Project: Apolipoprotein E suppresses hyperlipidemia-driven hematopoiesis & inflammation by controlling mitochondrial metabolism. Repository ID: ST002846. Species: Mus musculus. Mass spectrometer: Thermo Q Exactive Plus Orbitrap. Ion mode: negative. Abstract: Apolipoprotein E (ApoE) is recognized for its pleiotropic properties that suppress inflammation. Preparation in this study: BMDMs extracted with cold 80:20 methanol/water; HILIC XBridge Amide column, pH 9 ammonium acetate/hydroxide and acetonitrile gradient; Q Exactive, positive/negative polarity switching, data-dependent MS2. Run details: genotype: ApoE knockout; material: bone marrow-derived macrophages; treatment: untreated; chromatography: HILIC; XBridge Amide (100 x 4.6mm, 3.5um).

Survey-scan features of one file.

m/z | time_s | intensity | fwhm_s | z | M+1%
233.9786 | 732 | 5.4e4 | 24 | - | -
373.1020 | 732 | 5.1e4 | 36 | - | -
644.0330 | 732 | 4.8e4 | 7 | - | -
89.0276 | 732 | 3.5e4 | 11 | - | -
147.0121 | 732 | 3.3e4 | 33 | - | -
174.0039 | 734 | 1.1e5 | 26 | - | -
710.0634 | 734 | 8.1e4 | 12 | - | -
112.9373 | 734 | 4.3e4 | 7 | - | -
442.1427 | 734 | 3.6e4 | 16 | - | -
190.9705 | 735 | 1.3e5 | 43 | - | -
140.9983 | 735 | 1.2e5 | 31 | - | -
158.9114 | 735 | 1.2e5 | 10 | - | -
114.9363 | 735 | 1.2e5 | 14 | - | -
277.0329 | 735 | 8.3e4 | 28 | - | -
342.0787 | 735 | 6.0e4 | 35 | - | -
344.0063 | 735 | 5.3e4 | 12 | - | -
155.0072 | 735 | 4.9e4 | 47 | - | -
176.0009 | 735 | 3.7e4 | 28 | - | -
370.8692 | 735 | 3.5e4 | 26 | - | -
269.0891 | 735 | 3.4e4 | 7 | - | -
82.0414 | 735 | 3.3e4 | 55 | - | -
91.0303 | 737 | 2.7e5 | 60 | - | -
140.9733 | 737 | 1.7e5 | 19 | - | -
347.0403 | 737 | 7.1e4 | 12 | - | -
141.1397 | 737 | 3.6e4 | 35 | - | -
136.8630 | 739 | 5.2e4 | 48 | - | -
141.0542 | 739 | 3.8e4 | 21 | - | -
114.9364 | 741 | 1.3e5 | 22 | - | -
134.9757 | 741 | 7.7e4 | 18 | - | -
154.9952 | 741 | 7.6e4 | 77 | - | -
119.0309 | 741 | 7.4e4 | 65 | - | -
310.9023 | 741 | 7.2e4 | 43 | - | -
481.1076 | 741 | 6.2e4 | 12 | - | -
436.1576 | 741 | 4.9e4 | 10 | - | -
119.0407 | 741 | 3.5e4 | 30 | - | -
96.9696 | 742 | 5.3e5 | 9 | - | -
236.9529 | 742 | 2.0e5 | 17 | - | -
119.9470 | 742 | 1.5e5 | 14 | - | -
192.9676 | 742 | 1.0e5 | 48 | - | -
124.9995 | 742 | 7.6e4 | 60 | - | -
121.9440 | 742 | 5.5e4 | 12 | - | -
156.9843 | 742 | 4.7e4 | 9 | - | -
314.9287 | 742 | 4.3e4 | 55 | - | -
312.9920 | 742 | 3.7e4 | 9 | - | -
141.0126 | 744 | 5.9e5 | 16 | - | -
98.9719 | 744 | 1.2e5 | 45 | - | -
281.0013 | 744 | 7.9e4 | 38 | - | -
119.0308 | 744 | 7.4e4 | 81 | - | -
167.8777 | 744 | 6.5e4 | 64 | - | -
254.9746 | 744 | 6.4e4 | 26 | - | -
176.9973 | 744 | 6.0e4 | 33 | - | -
141.8012 | 744 | 4.3e4 | 11 | - | -
212.9274 | 746 | 1.8e5 | 12 | - | -
140.9553 | 746 | 1.4e5 | 7 | - | -
141.3650 | 746 | 1.2e5 | 23 | - | -
547.1207 | 746 | 9.5e4 | 9 | - | -
330.9560 | 746 | 8.8e4 | 21 | - | -
271.0409 | 746 | 7.0e4 | 31 | - | -
169.8776 | 746 | 5.9e4 | 78 | - | -
219.0623 | 746 | 5.7e4 | 10 | - | -
327.0677 | 746 | 5.5e4 | 43 | - | -
354.9848 | 746 | 5.1e4 | 26 | - | -
140.9868 | 746 | 4.2e4 | 37 | - | -
321.0055 | 746 | 3.7e4 | 38 | - | -
290.9049 | 746 | 3.4e4 | 12 | - | -
210.9314 | 748 | 1.1e6 | 10 | - | -
61.9883 | 748 | 7.9e5 | 55 | - | -
252.9785 | 748 | 6.2e5 | 28 | - | -
132.9529 | 748 | 4.1e5 | 23 | - | -
96.9761 | 748 | 3.2e5 | 50 | - | -
334.1261 | 748 | 2.4e5 | 12 | - | -
134.9502 | 748 | 1.7e5 | 21 | - | -
328.9593 | 748 | 1.6e5 | 24 | - | -
319.0083 | 748 | 1.5e5 | 35 | - | -
251.9806 | 748 | 1.3e5 | 9 | - | -
176.9494 | 748 | 1.1e5 | 12 | - | -
211.9311 | 748 | 9.3e4 | 7 | - | -
233.9244 | 748 | 7.1e4 | 38 | - | -
201.0517 | 748 | 6.3e4 | 12 | - | -
717.1293 | 748 | 6.2e4 | 9 | - | -
270.8984 | 748 | 4.5e4 | 21 | - | -
304.0264 | 748 | 3.4e4 | 43 | - | -
116.9287 | 749 | 7.9e5 | 19 | - | -
130.9574 | 749 | 5.9e5 | 30 | - | -
333.0596 | 749 | 3.5e5 | 10 | - | -
635.1252 | 749 | 2.1e5 | 10 | 1 | 25
147.0300 | 751 | 9.6e5 | 9 | - | -
163.0250 | 751 | 9.5e5 | 7 | - | -
251.0198 | 751 | 9.4e5 | 5 | - | -
118.9987 | 751 | 5.5e5 | 12 | - | -
259.0460 | 751 | 3.7e5 | 12 | - | -
115.0037 | 751 | 3.7e5 | 19 | - | -
245.0303 | 751 | 3.5e5 | 14 | - | -
273.0382 | 751 | 3.2e5 | 14 | - | -
201.0406 | 751 | 2.6e5 | 5 | - | -
261.0616 | 751 | 2.6e5 | 7 | - | -
195.9059 | 751 | 2.5e5 | 7 | - | -
175.0614 | 751 | 2.3e5 | 7 | - | -
235.0460 | 751 | 2.2e5 | 14 | - | -
217.0719 | 751 | 2.0e5 | 7 | - | -
89.9914 | 751 | 1.8e5 | 10 | - | -
145.0145 | 751 | 1.5e5 | 19 | - | -
282.9484 | 751 | 1.4e5 | 17 | - | -
190.0182 | 751 | 1.2e5 | 5 | - | -
193.0354 | 751 | 1.2e5 | 15 | - | -
275.0773 | 751 | 1.1e5 | 5 | - | -
215.0562 | 751 | 1.0e5 | 7 | - | -
247.0825 | 751 | 1.0e5 | 17 | - | -
396.1157 | 751 | 9.4e4 | 5 | - | -
308.0991 | 751 | 9.3e4 | 10 | - | -
125.0246 | 751 | 6.9e4 | 29 | - | -
196.9019 | 751 | 6.7e4 | 21 | - | -
322.0447 | 751 | 6.2e4 | 9 | - | -
290.0883 | 751 | 5.9e4 | 10 | - | -
205.0717 | 751 | 4.7e4 | 17 | - | -
159.0301 | 751 | 4.4e4 | 17 | - | -
143.0715 | 753 | 2.3e5 | 15 | - | -
272.8832 | 753 | 1.2e5 | 20 | - | -
96.9485 | 753 | 1.1e5 | 7 | - | -
270.9385 | 753 | 1.0e5 | 7 | - | -
276.8474 | 753 | 8.4e4 | 12 | - | -
271.9251 | 753 | 6.8e4 | 7 | - | -
320.9878 | 753 | 6.5e4 | 7 | - | -
276.9317 | 753 | 3.8e4 | 20 | - | -
336.8984 | 753 | 3.4e4 | 9 | - | -
270.9253 | 754 | 6.7e5 | 9 | - | -
238.8916 | 754 | 6.6e5 | 10 | - | -
330.8925 | 754 | 6.2e5 | 7 | - | -
254.9111 | 754 | 4.4e5 | 7 | - | -
232.8835 | 754 | 3.5e5 | 9 | - | -
175.9372 | 754 | 3.4e5 | 9 | - | -
253.9144 | 754 | 3.4e5 | 7 | - | -
336.8593 | 754 | 2.8e5 | 7 | - | -
348.9031 | 754 | 2.8e5 | 9 | - | -
154.9189 | 754 | 2.5e5 | 12 | - | -
260.8734 | 754 | 2.5e5 | 10 | - | -
314.8771 | 754 | 1.9e5 | 7 | - | -
132.9003 | 754 | 1.8e5 | 14 | - | -
312.9726 | 754 | 1.4e5 | 9 | - | -
260.9662 | 754 | 1.0e5 | 14 | - | -
304.0313 | 754 | 1.0e5 | 7 | - | -
176.9417 | 754 | 9.4e4 | 9 | - | -
118.9421 | 754 | 8.9e4 | 12 | - | -
254.9495 | 754 | 7.5e4 | 12 | - | -
256.9974 | 754 | 7.4e4 | 9 | - | -
138.9707 | 754 | 6.0e4 | 9 | - | -
61.0202 | 754 | 5.3e4 | 14 | - | -
276.9403 | 754 | 5.2e4 | 10 | - | -
176.9007 | 754 | 4.7e4 | 12 | - | -
342.8770 | 754 | 4.5e4 | 9 | - | -
96.0092 | 754 | 4.4e4 | 75 | - | -
200.9453 | 756 | 7.7e5 | 14 | - | -
135.8949 | 756 | 4.4e5 | 12 | - | -
97.9594 | 756 | 4.2e5 | 10 | - | -
176.9336 | 756 | 4.0e5 | 9 | - | -
194.9368 | 756 | 3.7e5 | 7 | - | -
187.0250 | 756 | 3.6e5 | 14 | - | -
96.9635 | 756 | 3.3e5 | 9 | - | -
216.9188 | 756 | 2.1e5 | 14 | - | -
218.9053 | 756 | 1.9e5 | 9 | - | -
158.9392 | 756 | 1.9e5 | 76 | - | -
96.9856 | 756 | 1.8e5 | 10 | - | -
254.8655 | 756 | 1.3e5 | 9 | - | -
253.0391 | 756 | 1.2e5 | 9 | - | -
97.1572 | 756 | 1.1e5 | 7 | - | -
135.0201 | 756 | 1.0e5 | 10 | - | -
96.9250 | 756 | 9.8e4 | 10 | - | -
156.9159 | 756 | 9.4e4 | 10 | - | -
272.9214 | 756 | 8.8e4 | 7 | - | -
97.0593 | 756 | 8.5e4 | 10 | - | -
96.8601 | 756 | 7.9e4 | 10 | - | -
215.0200 | 756 | 6.8e4 | 9 | - | -
300.0492 | 756 | 5.9e4 | 19 | - | -
329.0185 | 756 | 5.3e4 | 7 | - | -
238.9870 | 756 | 5.2e4 | 7 | - | -
66.0179 | 756 | 4.7e4 | 40 | - | -
217.0354 | 758 | 9.0e5 | 14 | 1 | 10
78.9593 | 758 | 8.4e5 | 5 | - | -
272.9921 | 758 | 5.2e5 | 5 | - | -
287.0080 | 758 | 4.1e5 | 5 | - | -
116.9830 | 758 | 2.9e5 | 9 | - | -
269.0338 | 758 | 2.7e5 | 9 | - | -
175.0143 | 758 | 2.4e5 | 7 | - | -
96.9350 | 758 | 1.4e5 | 7 | - | -
243.0145 | 758 | 1.1e5 | 7 | - | -
298.9223 | 758 | 1.0e5 | 14 | - | -
187.0616 | 758 | 1.0e5 | 17 | - | -
158.9108 | 758 | 1.0e5 | 29 | - | -
122.0248 | 758 | 7.6e4 | 84 | - | -
168.0431 | 758 | 7.6e4 | 12 | - | -
225.0077 | 760 | 7.5e5 | 7 | - | -
231.0510 | 760 | 7.2e5 | 14 | - | -
247.0460 | 760 | 5.6e5 | 14 | - | -
307.9963 | 760 | 5.4e5 | 9 | - | -
120.0384 | 760 | 4.6e5 | 97 | - | -
329.9781 | 760 | 3.2e5 | 10 | - | -
288.0057 | 760 | 3.0e5 | 7 | - | -
173.0092 | 760 | 3.0e5 | 8 | - | -
249.0617 | 760 | 1.6e5 | 14 | - | -
189.0303 | 760 | 1.5e5 | 7 | - | -
